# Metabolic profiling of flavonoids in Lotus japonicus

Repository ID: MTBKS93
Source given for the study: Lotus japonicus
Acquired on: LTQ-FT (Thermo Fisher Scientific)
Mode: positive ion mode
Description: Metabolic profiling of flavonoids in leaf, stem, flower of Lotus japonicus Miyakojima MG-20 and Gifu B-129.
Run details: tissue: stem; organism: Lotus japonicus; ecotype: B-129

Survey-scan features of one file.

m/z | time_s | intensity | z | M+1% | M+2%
783.1073 | 2412 | 1.1e4 | - | - | -
799.0797 | 2413 | 1.6e4 | 1 | 43 | -
817.2175 | 2413 | 1.2e4 | - | - | -
807.0741 | 2413 | 1.0e4 | 1 | 55 | -
479.1183 | 2414 | 3.4e4 | 1 | 27 | -
563.1756 | 2414 | 2.5e4 | 1 | 34 | -
767.1426 | 2415 | 1.0e4 | - | - | -
969.1597 | 2415 | 9.2e3 | 1 | 39 | -
271.1878 | 2416 | 2.6e4 | 1 | 17 | -
659.0917 | 2417 | 1.6e4 | 1 | 27 | -
414.0161 | 2417 | 9.0e3 | - | - | -
217.5472 | 2418 | 1.1e4 | - | - | -
249.2059 | 2419 | 1.5e4 | - | - | -
304.6408 | 2419 | 9.2e3 | 2 | 45 | -
982.4414 | 2419 | 8.4e3 | - | - | -
547.3111 | 2420 | 2.1e4 | 1 | 29 | -
309.9976 | 2420 | 2.1e4 | - | - | -
561.8394 | 2420 | 1.2e4 | 2 | 44 | -
405.2079 | 2420 | 9.1e3 | 2 | 39 | -
905.1739 | 2421 | 3.7e4 | 1 | 39 | 16
540.6119 | 2421 | 1.3e4 | - | - | -
271.1878 | 2422 | 2.7e4 | 1 | 15 | -
582.3482 | 2422 | 1.3e4 | 1 | 31 | -
371.1312 | 2422 | 1.1e4 | - | - | -
366.1758 | 2423 | 1.8e4 | - | - | -
797.1232 | 2423 | 1.6e4 | - | - | -
821.0899 | 2423 | 1.4e4 | 1 | 40 | -
813.0953 | 2423 | 1.2e4 | 1 | 34 | -
949.2003 | 2423 | 1.0e4 | 1 | 43 | -
533.1287 | 2424 | 1.8e4 | - | - | -
1245.2232 | 2424 | 1.7e4 | 1 | 60 | -
235.1803 | 2426 | 2.6e4 | - | - | -
459.5900 | 2426 | 1.6e4 | 2 | 45 | -
249.2058 | 2426 | 1.4e4 | - | - | -
460.1006 | 2426 | 1.1e4 | - | - | -
235.5432 | 2426 | 8.3e3 | - | - | -
962.1204 | 2427 | 2.6e4 | - | - | -
1140.2305 | 2427 | 1.5e4 | - | - | -
817.9881 | 2427 | 1.4e4 | - | - | -
815.9908 | 2427 | 1.3e4 | - | - | -
